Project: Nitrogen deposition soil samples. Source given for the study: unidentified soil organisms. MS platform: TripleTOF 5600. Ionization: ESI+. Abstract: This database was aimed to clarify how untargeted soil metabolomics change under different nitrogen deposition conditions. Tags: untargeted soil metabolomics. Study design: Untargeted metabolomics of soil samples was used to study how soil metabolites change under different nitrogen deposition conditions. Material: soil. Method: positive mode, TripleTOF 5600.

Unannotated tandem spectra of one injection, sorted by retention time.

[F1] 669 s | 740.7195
364.3509(6), 381.3852(34), 645.6243(100), 646.6359(4), 663.6340(50), 681.6528(95)

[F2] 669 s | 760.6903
355.2935(5), 384.3248(29), 401.3510(29), 563.5021(5), 665.5962(100), 683.6060(20),
701.6138(44)

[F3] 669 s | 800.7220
355.2904(16), 384.3255(81), 401.3511(45), 523.4551(16), 523.4766(13), 665.5463(12),
665.5982(100), 683.5937(24), 701.6104(37), 701.6392(18)

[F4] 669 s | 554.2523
80.0494(17), 252.2695(32), 264.2672(100), 282.2791(11), 283.2603(5), 298.2840(5),
506.4861(16), 518.4852(11), 536.4782(9), 536.5010(42)

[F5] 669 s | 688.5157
164.0915(12), 358.2995(10), 387.3442(31), 388.3291(5), 388.3486(10), 402.3522(29),
652.5809(25), 670.6196(50), 671.6283(25), 688.5127(100)

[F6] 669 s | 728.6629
384.3253(19), 386.3379(11), 401.3501(9), 647.6472(21), 665.5909(44), 683.5908(14),
683.6567(18), 693.6452(9), 724.5712(18), 724.6030(100)

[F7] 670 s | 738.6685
366.3351(60), 381.3841(19), 425.3785(27), 549.4773(66), 550.4983(23), 647.6434(33),
675.6719(43), 703.6260(68), 721.6486(100), 738.6664(74)

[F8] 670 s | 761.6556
384.3230(12), 385.3248(14), 401.3497(12), 402.3517(17), 564.4990(8), 666.5960(100),
684.5862(9), 684.6196(14), 702.6193(49), 761.6634(32)

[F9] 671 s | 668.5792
382.3737(13), 385.3346(25), 386.3528(9), 387.3376(5), 402.3576(22), 404.3565(7),
632.5370(7), 650.5757(100), 650.6432(33), 668.5854(63)

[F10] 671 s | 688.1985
342.0159(10), 343.0128(15), 344.0189(14), 357.0669(16), 431.0857(27), 432.0899(15),
433.0872(27), 653.5999(12), 670.6187(21), 688.1946(100)

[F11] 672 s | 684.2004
147.0653(9), 207.0327(12), 221.0849(21), 266.9989(13), 281.0542(13), 341.0187(67),
355.0712(38), 400.9858(10), 429.0881(74), 684.1985(100)

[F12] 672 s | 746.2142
384.3268(30), 401.3531(29), 665.5938(100), 683.6050(25), 701.6156(62)

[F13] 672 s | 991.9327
184.0739(2), 381.3870(10), 645.6350(20), 663.6126(6), 673.6508(17), 955.8809(13),
955.9224(20), 973.9155(8), 991.9243(100)

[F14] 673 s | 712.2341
46.0706(8), 282.2820(13), 384.4148(7), 523.4753(43), 649.6440(67), 681.6683(15),
694.5811(32), 694.6102(15), 695.5877(10), 712.2323(100)

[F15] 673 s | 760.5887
184.0734(11), 384.3253(37), 401.3534(28), 563.5092(6), 665.5974(100), 683.6091(23),
701.6165(62), 760.5851(31)

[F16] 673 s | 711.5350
381.3799(4), 382.3860(5), 384.3232(5), 647.6649(11), 648.6404(12), 648.6697(17),
666.6627(25), 693.5919(15), 693.6273(4), 711.5321(100)

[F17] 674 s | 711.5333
365.3592(3), 381.3838(4), 382.3885(3), 383.4059(4), 384.4039(4), 630.6395(2),
648.6445(32), 666.6548(23), 693.6298(4), 711.5323(100)

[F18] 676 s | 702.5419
384.3262(30), 385.3280(31), 386.3400(19), 401.3510(24), 402.3542(22), 403.3654(9),
666.5960(100), 667.6078(44), 684.6080(19), 685.6167(18)

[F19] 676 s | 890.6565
384.3241(61), 385.3309(54), 386.3411(40), 550.5505(67), 568.5663(100), 666.5908(28),
726.5850(19), 744.5646(21), 744.5931(59), 855.5372(18)

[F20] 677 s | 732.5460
384.3279(26), 385.3376(22), 401.3524(37), 665.5922(63), 667.6095(21), 669.6119(100),
683.6087(19), 687.6423(39), 697.6419(20), 701.6278(35)

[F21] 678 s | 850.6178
397.3067(17), 415.3094(39), 415.3320(13), 520.5031(73), 765.4748(36), 765.5291(42),
790.5978(24), 815.5980(12), 833.7407(12), 850.6290(100)

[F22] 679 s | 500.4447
59.0522(2), 86.0639(3), 93.0711(9), 117.0902(13), 123.1103(10), 135.1167(11),
147.1142(11), 163.1529(12), 455.4104(7), 500.4455(100)

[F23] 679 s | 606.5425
81.0702(2), 177.1288(8), 207.1062(2), 237.2215(3), 264.1678(1), 334.2418(9),
570.5470(6), 588.4910(15), 606.5360(100)

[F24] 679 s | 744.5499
384.3185(12), 386.3418(25), 401.3501(20), 403.3599(17), 603.5224(11), 664.4542(6),
667.6118(100), 685.6107(23), 685.6346(19), 699.5951(6)

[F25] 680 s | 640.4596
95.0846(7), 306.2405(12), 309.2417(52), 355.2445(12), 356.2168(8), 605.5153(11),
622.4264(14), 622.4426(41), 622.6303(9), 640.4549(100)

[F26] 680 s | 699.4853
382.3097(40), 400.3600(27), 401.3490(54), 452.4462(100), 470.4617(42), 620.4970(44),
663.5598(36), 663.5898(60), 681.5933(61), 681.6391(38)

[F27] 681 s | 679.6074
100.1136(5), 150.0793(35), 381.3922(39), 550.4872(24), 643.6102(35), 644.5081(18),
661.6251(7), 662.4854(55), 676.5043(9), 679.6065(100)

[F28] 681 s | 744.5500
384.3261(15), 386.3390(27), 401.3549(15), 403.3703(13), 603.5336(22), 667.6090(100),
679.5389(12), 685.6125(42), 744.5596(5)

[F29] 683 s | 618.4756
201.1120(14), 283.2614(24), 329.1665(8), 334.2386(46), 352.2474(22), 401.2099(10),
600.4566(43), 600.4824(17), 601.3217(27), 618.4695(100)

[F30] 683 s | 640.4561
306.2404(15), 309.2448(5), 374.2381(9), 385.3302(6), 542.4850(8), 622.4106(4),
622.4335(4), 622.4481(22), 622.4740(12), 640.4473(100)

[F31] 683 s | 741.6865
381.3752(8), 382.3756(9), 442.4042(23), 646.6187(100), 664.6201(11), 664.6465(22),
681.6463(7), 682.6522(71), 723.6266(6), 723.6620(49)

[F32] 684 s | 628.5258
133.0627(7), 294.2367(10), 355.0624(33), 592.5420(56), 610.4325(43), 610.5834(100)

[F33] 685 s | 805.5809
283.0122(2), 283.0222(2), 384.3280(4), 385.3341(1), 390.2293(3), 523.3305(5),
523.4630(3), 684.6534(3), 769.5571(5), 805.5787(100)

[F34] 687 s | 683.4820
366.3639(4), 381.3813(10), 382.3888(14), 383.3897(12), 384.3282(26), 401.3510(21),
615.5059(5), 647.6309(100), 665.5948(81), 665.6578(11)

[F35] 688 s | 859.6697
158.1547(19), 195.0374(17), 381.3900(9), 647.6343(100), 665.6522(52), 665.6801(9),
679.6130(16), 697.6260(13), 723.5925(10), 805.5746(10)

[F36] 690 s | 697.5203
80.0491(30), 100.1132(14), 397.3805(35), 620.5859(16), 620.6361(16), 638.6492(53),
643.6175(100), 661.6103(59), 679.6361(97), 681.2794(17)

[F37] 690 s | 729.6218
384.3247(40), 386.3346(12), 387.3416(12), 401.3476(23), 412.3596(27), 429.3781(18),
666.5970(35), 667.6122(33), 693.6179(100), 711.6300(18)

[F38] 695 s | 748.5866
384.3238(10), 385.3272(17), 386.3310(13), 402.3567(15), 403.3597(12), 666.6003(12),
667.6020(100), 685.6153(21), 703.6224(56), 748.5867(15)

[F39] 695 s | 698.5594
80.0512(6), 332.2952(21), 374.3396(24), 381.2904(7), 416.3898(54), 509.4918(23),
618.5241(5), 619.5181(100), 662.6032(16), 680.6178(20)

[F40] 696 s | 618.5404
201.1153(1), 284.2546(1), 291.2326(2), 334.2371(11), 352.2510(7), 551.4957(2),
600.4638(19), 601.3152(3), 601.4529(4), 618.5357(100)

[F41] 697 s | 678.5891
151.0620(67), 332.2965(16), 416.3867(54), 537.5232(20), 549.4850(100), 577.4667(25),
619.5007(39), 619.5237(61), 661.4446(27), 678.5843(25)

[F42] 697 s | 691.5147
151.0616(100), 691.5071(74)

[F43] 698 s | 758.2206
147.0654(7), 221.0846(12), 281.0514(54), 326.9636(6), 341.0166(25), 355.0707(13),
415.0342(16), 429.0877(20), 503.1062(25), 758.2178(100)

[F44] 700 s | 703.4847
384.3253(18), 385.3277(33), 386.3356(27), 387.3432(19), 402.3536(25), 403.3610(19),
667.6008(100), 668.6116(74), 685.6099(20), 686.6212(25)

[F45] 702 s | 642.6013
294.3146(9), 312.3247(28), 318.2775(5), 360.3271(8), 563.4555(10), 606.5798(8),
624.4582(5), 624.5864(66), 642.5959(100)

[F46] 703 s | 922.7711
295.2292(7), 451.3809(13), 575.5030(7), 589.4766(25), 589.4981(7), 593.4890(10),
593.5138(18), 631.4912(8), 887.7031(6), 922.7714(100)

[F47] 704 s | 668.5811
237.2226(23), 309.2432(100), 337.2720(41), 384.3248(44), 385.3317(45), 386.3404(40),
387.3445(43), 402.3646(42), 633.5291(49), 650.6434(26)

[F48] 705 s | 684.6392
342.0173(7), 384.3260(37), 385.3290(8), 386.3382(51), 401.3516(26), 402.3609(7),
403.3684(15), 648.6245(19), 666.6067(44), 667.6058(100)

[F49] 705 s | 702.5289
384.3250(23), 385.3297(30), 386.3412(14), 401.3524(18), 402.3558(25), 403.3649(8),
666.5965(100), 667.6102(41), 684.6067(22), 685.6188(15)

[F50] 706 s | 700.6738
358.3125(24), 375.3392(11), 384.3256(44), 386.3412(29), 401.3532(33), 403.3687(7),
641.5970(73), 665.5947(100), 683.6170(23), 700.6662(32)

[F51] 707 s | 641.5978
105.0696(21), 357.1841(4), 358.3075(82), 375.3358(31), 386.3382(100), 403.3664(25),
623.4451(4), 641.5909(66)

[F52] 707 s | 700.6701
358.3146(39), 375.3417(19), 384.3279(52), 386.3395(43), 401.3555(41), 403.3734(16),
641.5948(75), 665.5951(100), 683.6128(20), 700.6696(35)

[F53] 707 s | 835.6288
116.9679(8), 195.0374(100), 358.3113(19), 384.3180(10), 386.3360(18), 401.3420(10),
575.5270(13), 667.6036(14), 723.5988(13), 835.6174(43)

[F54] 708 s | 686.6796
358.3098(30), 375.3357(12), 385.3269(18), 386.3407(62), 387.3434(32), 402.3544(13),
403.3666(26), 641.5955(56), 668.6104(100), 669.6227(27)

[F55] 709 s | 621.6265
100.1110(14), 117.1367(2), 338.3430(15), 355.3655(42), 366.3636(12), 383.3950(32),
603.4664(3), 621.6199(100)

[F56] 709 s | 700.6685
358.3111(17), 375.3329(6), 384.3257(39), 386.3396(17), 401.3522(31), 403.3645(8),
641.5939(44), 665.5918(100), 683.6047(25), 700.6657(25)

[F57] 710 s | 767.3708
100.1106(8), 101.1186(6), 395.1663(100), 395.1904(25), 414.3725(11), 632.4995(14),
707.6039(56), 750.5115(38)

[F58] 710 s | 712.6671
355.2986(9), 384.3232(28), 386.3380(50), 401.3512(15), 403.3669(14), 523.4781(9),
649.6221(7), 649.6487(11), 667.6127(100), 712.6661(46)

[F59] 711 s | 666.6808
355.3745(6), 381.3921(6), 382.3885(11), 383.3931(9), 384.3261(5), 384.4056(9),
401.3683(5), 621.6307(37), 648.6083(10), 648.6455(100)

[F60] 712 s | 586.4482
87.0487(20), 89.0604(35), 145.0667(38), 163.0751(54), 195.0340(44), 299.2588(27),
327.2785(29), 551.2393(25), 569.4131(100), 569.4357(76)

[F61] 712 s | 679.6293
166.0945(10), 550.4801(12), 643.6077(44), 661.6070(13), 661.6335(9), 661.6688(25),
679.6262(100)

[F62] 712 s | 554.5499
80.0495(13), 164.0796(5), 298.2711(100), 330.3358(27), 536.5224(39), 536.5532(9)

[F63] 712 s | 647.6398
81.0729(2), 100.1113(3), 133.0908(2), 364.3391(3), 364.3640(10), 366.3737(16),
381.3835(25), 383.4053(22), 588.5367(2), 647.6352(100)

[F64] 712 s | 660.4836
106.0756(9), 229.2241(13), 359.3054(14), 360.3170(13), 375.3494(9), 376.3324(9),
386.3292(12), 387.3461(14), 388.3504(21), 643.5983(100)

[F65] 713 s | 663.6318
100.1143(8), 364.3664(16), 381.3840(63), 439.2047(35), 495.2680(21), 551.3249(14),
645.6016(35), 645.6252(100), 663.6370(32)

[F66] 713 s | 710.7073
381.3886(24), 383.3984(19), 383.4141(7), 410.4120(8), 647.6470(100), 647.6893(4),
665.6500(46)

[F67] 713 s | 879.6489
116.9653(7), 195.0370(100), 286.9979(5), 381.3927(5), 602.5245(8), 647.6550(8),
667.5966(22), 667.6238(10), 685.6188(14), 879.6376(84)

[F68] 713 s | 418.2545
46.0676(86), 101.0623(16), 111.0441(53), 129.0567(45), 183.0999(29), 201.1113(91),
311.1533(14), 329.1617(46), 401.2198(100), 418.2492(48)

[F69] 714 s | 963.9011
381.3882(7), 533.2455(28), 592.2590(25), 593.2698(67), 645.6296(48), 645.6532(12),
871.5594(45), 871.6234(6), 945.8918(25), 963.9005(100)

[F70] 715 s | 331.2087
91.0549(19), 105.0694(29), 106.0715(22), 107.0487(40), 108.0508(20), 133.0652(40),
134.0681(51), 159.0771(21), 163.0740(31), 331.2086(100)

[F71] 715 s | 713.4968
384.3280(44), 386.3477(15), 401.3432(14), 414.3662(17), 466.4579(60), 484.4687(47),
668.5853(17), 682.6722(12), 695.6495(100), 695.6908(16)

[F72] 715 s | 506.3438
60.0849(9), 74.0983(8), 85.1036(4), 87.0845(6), 107.0500(5), 162.0913(4),
195.0368(10), 335.1143(5), 353.1236(11), 506.3387(100)

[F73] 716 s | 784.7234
384.3230(46), 384.3319(24), 386.3365(37), 401.3357(50), 403.3671(31), 667.5900(48),
667.6154(100), 685.6185(57), 724.6025(25), 784.7293(91)

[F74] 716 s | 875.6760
195.0361(36), 381.3900(10), 596.2974(9), 645.6210(67), 645.6665(14), 663.6403(8),
681.6464(100)

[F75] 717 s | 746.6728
355.2995(4), 384.3253(35), 401.3524(33), 665.5956(100), 683.6047(20), 701.6163(48),
723.5985(29), 746.6722(6)

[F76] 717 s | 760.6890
384.3250(34), 401.3513(30), 665.5944(100), 683.6012(18), 701.6122(43), 760.6908(6)

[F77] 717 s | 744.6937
384.3250(19), 386.3419(22), 401.3479(12), 401.3641(4), 403.3680(15), 667.6066(100),
685.6186(35), 744.6914(31)

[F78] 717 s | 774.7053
74.0993(20), 384.3152(10), 386.3390(16), 401.3528(16), 612.5889(9), 665.5858(52),
683.6284(25), 693.6257(10), 701.6129(48), 774.7023(100)

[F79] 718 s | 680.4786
381.3787(9), 439.1989(14), 495.2622(44), 551.3276(39), 607.3861(42), 621.6277(33),
644.5958(13), 645.6254(26), 662.6047(22), 663.4484(100)

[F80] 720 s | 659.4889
105.0694(8), 358.3065(17), 359.3121(9), 375.3295(14), 386.3316(10), 387.3382(13),
404.3638(11), 641.5726(10), 641.6003(11), 642.5975(100)

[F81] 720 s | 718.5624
384.3247(39), 401.3509(31), 665.5939(100), 683.6053(26), 701.6141(48)

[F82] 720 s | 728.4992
384.3283(92), 386.3388(37), 401.3489(37), 643.5191(35), 647.6327(71), 665.5907(100),
669.5981(16), 669.6287(23), 683.6226(66), 683.6640(21)

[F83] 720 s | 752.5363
453.3557(5), 563.4994(100), 645.5956(4), 675.6602(6), 675.6915(9), 711.3831(15),
752.5253(17)

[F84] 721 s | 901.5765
531.2349(11), 559.2397(5), 563.2666(4), 591.2570(43), 591.2930(6), 623.2574(29),
623.2847(7), 707.6184(10), 869.5381(21), 901.5698(100)

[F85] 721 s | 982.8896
355.2979(7), 384.3244(16), 384.3370(8), 401.3553(19), 639.5646(11), 664.5906(10),
665.5929(99), 947.8878(29), 965.8525(100), 965.9232(16)

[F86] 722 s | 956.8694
358.3095(12), 375.3351(13), 384.3275(11), 401.3519(12), 639.5732(91), 921.8293(7),
939.8370(100)

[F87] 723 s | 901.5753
531.2407(3), 591.2132(10), 591.2497(28), 622.2717(3), 623.2391(3), 623.2685(23),
623.3097(5), 624.2701(3), 869.5518(12), 901.5779(100)

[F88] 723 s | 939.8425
358.3103(13), 375.3336(10), 384.3230(12), 401.3518(14), 639.5784(100), 921.8319(11),
939.8415(73)

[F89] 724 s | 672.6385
358.3133(8), 372.3159(8), 372.3326(17), 375.3338(12), 386.3358(45), 389.3403(17),
403.3596(14), 654.5978(6), 654.6217(6), 655.6055(100)

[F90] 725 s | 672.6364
358.3029(31), 372.3152(61), 386.3224(16), 386.3419(89), 389.3580(37), 403.3644(25),
616.5604(36), 655.5804(21), 655.6267(100), 672.6301(16)

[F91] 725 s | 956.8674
358.3082(10), 375.3409(15), 384.3233(13), 401.3533(13), 639.5803(100), 921.8403(21),
939.8487(80)

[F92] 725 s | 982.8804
384.3223(19), 401.3548(35), 639.5701(10), 639.5944(12), 664.5734(6), 665.5926(100),
947.8471(21), 965.8442(53), 965.8797(32), 965.9431(8)

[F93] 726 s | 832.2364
147.0667(5), 221.0851(15), 267.0017(6), 281.0530(26), 341.0176(11), 355.0699(75),
415.0376(9), 429.0884(10), 503.1052(8), 832.2385(100)

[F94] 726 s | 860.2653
195.0347(16), 221.0878(10), 281.0491(15), 281.0646(10), 355.0775(18), 648.6462(26),
666.6671(21), 666.6906(12), 724.5997(19), 860.2672(100)

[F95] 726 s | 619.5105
107.9661(10), 195.0359(32), 334.2362(57), 352.2370(64), 352.2640(9), 353.1393(9),
601.4490(25), 602.4619(12), 602.4840(95), 619.5150(100)

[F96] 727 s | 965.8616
384.3274(24), 401.3489(28), 620.6149(11), 645.6249(9), 646.6246(17), 647.6325(24),
665.5934(100), 920.8795(29), 947.8515(23), 947.9009(10)

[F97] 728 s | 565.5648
44.0522(5), 281.2964(18), 282.2744(58), 299.3042(26), 309.3293(37), 310.3101(78),
327.3351(37), 565.5609(100)

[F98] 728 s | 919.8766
355.3694(8), 381.3785(5), 619.6062(96), 901.8571(11), 919.8696(100)

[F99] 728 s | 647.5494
339.2489(7), 360.3267(53), 366.3745(5), 381.2867(9), 381.3794(13), 383.3998(10),
402.3727(45), 444.4154(83), 647.5515(100)

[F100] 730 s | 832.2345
147.0649(4), 221.0838(11), 266.9990(5), 281.0510(23), 341.0168(9), 355.0696(58),
415.0361(6), 429.0854(6), 503.1012(7), 832.2330(100)
